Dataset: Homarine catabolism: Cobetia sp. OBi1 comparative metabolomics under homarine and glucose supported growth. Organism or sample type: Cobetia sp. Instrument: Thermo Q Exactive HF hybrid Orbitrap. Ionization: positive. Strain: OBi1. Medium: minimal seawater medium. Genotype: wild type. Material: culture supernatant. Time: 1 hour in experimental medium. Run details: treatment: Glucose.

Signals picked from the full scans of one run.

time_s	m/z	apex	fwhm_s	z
446	411.990	2.5e4	19	-
446	273.077	2.4e4	11	-
447	141.034	7.1e4	15	-
447	317.084	3.6e4	21	-
447	209.154	2.3e4	17	-
447	84.081	2.2e4	12	-
448	155.045	5.1e4	16	-
448	171.092	4.8e4	7	-
448	101.108	4.4e4	14	-
448	158.097	3.3e4	17	-
448	71.050	2.0e4	6	-
449	140.034	5.3e4	25	-
449	246.170	2.6e4	19	-
449	134.072	2.6e4	74	-
449	162.103	2.6e4	9	-
449	247.166	2.4e4	38	-
449	68.050	2.1e4	11	-
449	61.049	1.9e4	11	-
450	184.072	8.7e4	14	-
450	127.073	8.2e4	5	-
450	153.077	3.4e4	37	-
450	680.481	3.3e4	49	-
450	391.961	2.8e4	6	-
450	196.081	2.5e4	24	-
450	188.129	2.5e4	18	-
450	210.029	2.0e4	18	-
451	60.058	1.0e5	15	-
451	186.113	1.0e5	22	-
451	382.176	6.2e4	35	-
451	180.982	4.2e4	15	-
451	174.113	2.7e4	23	-
451	147.081	2.4e4	17	-
451	314.147	2.2e4	15	-
452	169.061	3.1e4	14	-
452	132.077	1.8e4	13	-
453	133.072	1.4e5	15	-
453	120.066	3.0e4	20	-
453	170.118	2.7e4	26	-
453	342.203	2.6e4	13	-
453	183.965	6.6e4	16	-
453	422.064	6.4e4	16	-
453	155.054	5.5e4	15	-
453	216.096	3.0e4	34	-
453	221.017	2.3e4	9	-
454	100.051	6.0e4	23	-
454	159.031	1.8e4	6	-
454	154.061	1.7e4	11	-
455	478.209	1.2e5	30	-
455	166.108	7.7e4	13	-
455	178.108	5.2e4	12	-
455	536.166	2.0e4	12	-
455	127.123	1.9e4	15	-
456	216.113	4.0e4	21	-
456	160.097	3.9e4	32	-
456	102.034	2.4e4	6	-
456	286.213	2.3e4	9	-
456	177.114	2.3e4	11	-
457	251.223	2.9e4	5	-
457	660.163	2.8e4	15	-
457	135.077	2.6e4	16	-
457	133.134	2.0e4	8	-
457	344.166	2.0e4	13	-
457	121.076	1.9e4	21	-
457	199.054	1.7e4	7	-
458	338.149	3.1e4	17	-
458	273.127	2.8e4	13	-
458	121.029	2.8e4	106	-
458	199.940	2.5e4	17	-
458	352.260	2.4e4	10	-
458	302.306	2.4e4	35	-
458	193.134	2.2e4	50	-
458	400.036	2.0e4	8	-
458	111.081	1.9e4	12	-
459	354.052	1.4e5	226	-
459	358.131	2.9e4	20	-
459	230.093	2.4e4	9	-
459	332.186	2.1e4	17	-
459	213.160	1.8e4	12	-
460	134.081	1.1e5	15	-
460	479.201	5.0e4	30	-
460	243.207	2.1e4	18	-
460	275.278	2.0e4	14	-
460	67.030	1.9e4	6	-
460	208.021	1.9e4	11	-
461	137.071	3.6e4	83	-
461	475.298	2.4e4	42	-
461	140.986	2.2e4	24	-
462	158.081	2.8e4	14	-
462	384.403	2.5e4	26	-
463	227.212	2.9e4	76	-
463	148.040	2.7e4	26	-
463	153.066	2.3e4	11	-
464	132.066	6.9e4	14	-
464	377.242	2.4e4	19	-
464	136.076	2.2e4	15	-
464	93.138	9.9e4	23	-
464	92.132	3.1e4	17	-
464	241.060	2.2e4	16	-
464	493.328	2.1e4	21	-
465	138.137	1.1e5	18	-
465	71.050	2.2e4	7	-
465	220.170	1.9e4	10	-
466	343.173	7.2e4	52	-
466	137.130	3.8e4	17	-
466	189.135	2.9e4	31	-
466	157.061	2.4e4	9	-
466	289.176	2.1e4	15	-
466	388.212	1.9e4	8	-
467	326.175	6.2e4	53	-
467	313.176	2.7e4	24	-
467	246.243	2.5e4	31	-
467	371.093	2.5e4	35	-
467	183.010	1.8e4	5	-
468	117.114	6.1e4	19	-
468	105.045	6.0e4	10	-
468	133.063	3.1e4	6	-
468	231.077	2.9e4	50	-
468	101.035	2.9e4	15	-
468	737.286	2.8e4	32	-
468	187.127	2.5e4	33	-
468	151.098	2.5e4	31	-
469	312.041	1.1e5	248	-
469	327.206	8.7e4	20	-
469	138.974	5.9e4	14	-
469	153.091	5.5e4	18	-
469	515.162	5.2e4	28	-
469	106.053	4.9e4	53	-
469	189.114	3.1e4	29	-
469	167.093	3.0e4	47	-
469	140.107	2.6e4	46	-
469	137.108	2.4e4	82	-
469	102.034	2.3e4	8	-
469	316.285	2.0e4	20	-
470	257.153	6.1e4	17	-
470	174.076	4.8e4	17	-
470	144.102	3.9e4	31	-
470	251.985	2.4e4	53	-
470	198.124	2.3e4	20	-
470	144.066	2.0e4	9	-
471	100.040	7.2e4	14	-
471	128.107	2.9e4	29	-
471	155.045	2.6e4	13	-
471	180.087	2.0e4	10	-
471	318.301	1.9e4	12	-
471	179.012	1.9e4	10	-
472	312.196	7.9e4	56	-
472	96.056	7.9e4	10	-
472	120.056	5.1e4	6	-
472	85.052	4.0e4	7	-
472	170.118	3.5e4	35	-
472	219.048	3.4e4	41	-
472	137.057	3.2e4	9	-
472	344.166	2.5e4	12	-
472	213.160	2.5e4	28	-
472	237.936	2.3e4	15	-
472	122.061	2.3e4	6	-
472	120.081	2.1e4	13	-
472	166.087	2.0e4	11	-
472	106.066	1.9e4	23	-
472	82.946	1.9e4	12	-
473	60.058	9.3e4	16	-
473	80.949	5.3e4	19	-
473	118.050	3.1e4	12	-
473	501.183	2.8e4	26	-
473	184.170	2.4e4	109	-
473	177.114	2.3e4	17	-
473	135.067	2.2e4	13	-
473	158.097	2.0e4	6	-
474	146.081	4.9e4	31	-
474	234.186	3.3e4	120	-
474	155.087	2.4e4	12	-
474	536.167	1.9e4	7	-
475	127.073	9.1e4	19	-
475	520.356	2.5e4	25	-
475	159.023	2.4e4	7	-
475	135.077	2.3e4	16	-
475	227.408	2.0e4	6	-
475	182.082	2.0e4	9	-
475	299.044	5.7e4	27	-
475	312.230	3.0e4	26	-
475	292.036	2.2e4	11	-
475	108.045	1.9e4	17	-
475	200.969	1.9e4	10	-
475	127.123	1.8e4	10	-
476	212.075	8.0e4	93	-
476	161.056	5.1e4	13	-
476	371.327	2.9e4	28	-
476	108.056	2.1e4	9	-
476	167.107	2.1e4	6	-
476	175.098	2.1e4	20	-
476	115.095	2.0e4	37	-
477	60.058	9.3e4	5	-
477	159.031	2.6e4	17	-
477	126.103	2.5e4	23	-
477	160.097	2.4e4	8	-
477	230.093	2.2e4	19	-
478	199.127	1.4e5	4	-
478	142.080	1.2e5	4	-
478	139.059	1.1e5	4	-
478	162.113	8.6e4	22	-
